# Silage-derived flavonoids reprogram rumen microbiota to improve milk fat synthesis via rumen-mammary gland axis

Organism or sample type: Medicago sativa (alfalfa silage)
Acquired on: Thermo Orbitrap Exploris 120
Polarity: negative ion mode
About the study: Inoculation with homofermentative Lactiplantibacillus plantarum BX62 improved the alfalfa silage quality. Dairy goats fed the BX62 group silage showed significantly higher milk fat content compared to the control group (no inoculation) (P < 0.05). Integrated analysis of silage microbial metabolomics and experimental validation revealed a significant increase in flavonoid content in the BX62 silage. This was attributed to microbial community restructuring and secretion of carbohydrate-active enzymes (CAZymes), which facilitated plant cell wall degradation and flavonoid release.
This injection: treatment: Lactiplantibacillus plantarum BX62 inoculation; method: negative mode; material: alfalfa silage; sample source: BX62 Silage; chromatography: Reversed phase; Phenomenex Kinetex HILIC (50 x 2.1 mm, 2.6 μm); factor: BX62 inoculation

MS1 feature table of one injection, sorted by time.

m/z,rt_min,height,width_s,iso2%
605.0215,3.14,9.7e5,1,-
819.2326,3.15,4.7e6,6,-
477.1021,3.15,3.6e6,3,-
867.3262,3.15,2.4e6,4,-
767.2597,3.15,2.0e6,4,-
296.0951,3.15,9.7e5,4,-
526.1207,3.15,7.5e6,6,-
339.1223,3.15,5.8e6,2,-
327.1226,3.15,3.9e6,3,-
1018.2012,3.15,3.5e6,3,-
417.1540,3.15,3.2e6,3,-
759.1570,3.15,2.8e6,3,-
300.1438,3.15,2.8e6,5,-
285.1333,3.15,2.3e6,7,-
400.0702,3.15,1.6e6,4,-
242.1025,3.15,1.5e6,4,-
211.1331,3.15,1.4e6,2,-
713.3100,3.15,1.4e6,2,-
649.1760,3.15,1.3e6,3,-
330.1546,3.15,1.2e6,2,-
533.1865,3.15,1.1e6,2,-
916.6866,3.15,1.0e6,3,-
551.0964,3.16,3.3e6,4,37
120.0120,3.16,3.1e6,3,-
312.1230,3.16,2.2e6,3,-
421.0937,3.16,1.8e6,4,-
273.1234,3.16,1.7e6,3,-
265.1200,3.16,1.4e6,2,-
680.1652,3.16,1.4e6,4,-
375.2009,3.16,1.3e6,12,-
319.1752,3.16,1.3e6,3,-
449.1643,3.16,1.3e6,2,-
561.2180,3.16,1.3e6,6,-
341.1380,3.17,5.3e6,2,-
930.1863,3.17,5.1e6,4,-
451.0656,3.17,4.6e6,3,-
615.1905,3.17,3.5e6,7,-
915.1808,3.17,3.0e6,5,-
144.0448,3.17,3.0e6,3,-
681.1718,3.17,2.9e6,3,-
